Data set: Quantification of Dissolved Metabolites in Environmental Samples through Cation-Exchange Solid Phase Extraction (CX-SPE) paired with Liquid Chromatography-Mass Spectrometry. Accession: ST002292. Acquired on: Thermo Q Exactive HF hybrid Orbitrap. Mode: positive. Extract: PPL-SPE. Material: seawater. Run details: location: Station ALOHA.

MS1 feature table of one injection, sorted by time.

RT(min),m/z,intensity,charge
7.46,227.175,1.7e5,-
7.46,139.123,1.7e5,-
7.46,107.061,1.6e5,-
7.46,195.088,1.6e5,-
7.46,198.124,1.5e5,-
7.46,243.135,1.5e5,-
7.46,144.077,1.4e5,-
7.46,143.082,1.3e5,-
7.46,141.066,1.3e5,-
7.46,273.146,1.3e5,-
7.46,151.087,1.2e5,-
7.46,120.056,1.2e5,-
7.46,169.097,1.2e5,-
7.46,212.033,1.1e5,-
7.46,244.119,1.1e5,-
7.46,381.110,9.9e4,-
7.46,155.081,9.4e4,-
7.46,164.007,9.3e4,-
7.46,245.150,9.3e4,-
7.46,215.103,8.9e4,-
7.46,262.129,8.4e4,-
7.46,128.071,8.3e4,-
7.46,257.114,8.2e4,-
7.46,183.113,7.9e4,-
7.46,262.142,7.2e4,-
7.46,254.160,6.2e4,-
7.46,84.045,6.1e4,-
7.46,84.081,5.9e4,-
7.48,505.221,6.2e4,-
7.48,247.079,4.2e4,-
7.48,445.667,4.1e4,-
7.48,521.217,3.1e4,-
7.48,140.986,2.5e4,-
7.49,505.121,3.8e4,-
7.49,193.002,3.3e4,-
7.49,297.160,2.3e4,-
7.49,269.035,2.1e4,-
7.52,656.253,8.4e4,1
7.52,214.126,4.7e4,-
7.52,252.138,3.7e4,-
7.52,371.092,3.4e4,-
7.52,335.159,2.8e4,-
7.52,330.155,2.7e4,-
7.52,195.113,2.6e4,-
7.52,309.145,2.2e4,-
7.55,104.969,6.1e4,-
7.55,474.144,4.6e4,-
7.55,227.424,3.8e4,-
7.55,315.301,3.5e4,-
7.55,680.481,2.7e4,-
7.55,91.042,2.6e4,-
7.57,165.988,1.2e5,-
7.57,181.646,7.4e4,-
7.57,150.965,6.4e4,-
7.57,328.160,6.2e4,-
7.57,180.885,3.7e4,-
7.57,613.245,3.6e4,-
7.57,181.191,3.5e4,-
7.57,722.510,3.2e4,-
7.57,181.097,2.7e4,-
7.57,102.055,2.6e4,-
7.57,149.060,2.3e4,-
7.57,358.162,2.3e4,-
7.59,119.992,2.0e5,-
7.59,405.200,1.3e5,1
7.59,105.045,1.2e5,-
7.59,396.168,5.2e4,-
7.59,439.211,4.5e4,-
7.59,302.305,3.5e4,-
7.59,198.186,3.3e4,-
7.59,680.995,3.2e4,-
7.59,126.086,3.0e4,-
7.59,196.097,2.9e4,-
7.59,352.047,2.8e4,-
7.59,579.277,2.6e4,-
7.59,318.301,2.5e4,-
7.59,398.125,2.4e4,-
7.59,313.143,2.2e4,-
7.59,278.903,1.7e4,-
7.60,159.077,1.8e5,-
7.60,193.095,1.1e5,-
7.60,115.948,1.0e5,-
7.60,180.380,8.4e4,-
7.60,294.033,4.5e4,-
7.60,163.001,4.1e4,-
7.60,106.948,4.0e4,-
7.60,168.066,3.8e4,-
7.60,466.990,3.0e4,-
7.60,144.928,2.8e4,-
7.60,96.058,2.7e4,-
7.60,108.927,2.5e4,-
7.60,179.118,2.3e4,-
7.60,62.471,2.1e4,-
7.60,318.170,2.1e4,-
7.60,147.081,2.0e4,-
7.62,281.150,4.6e4,-
7.62,135.011,4.5e4,-
7.62,90.917,4.5e4,-
7.62,464.993,4.2e4,-
7.62,202.993,4.1e4,-
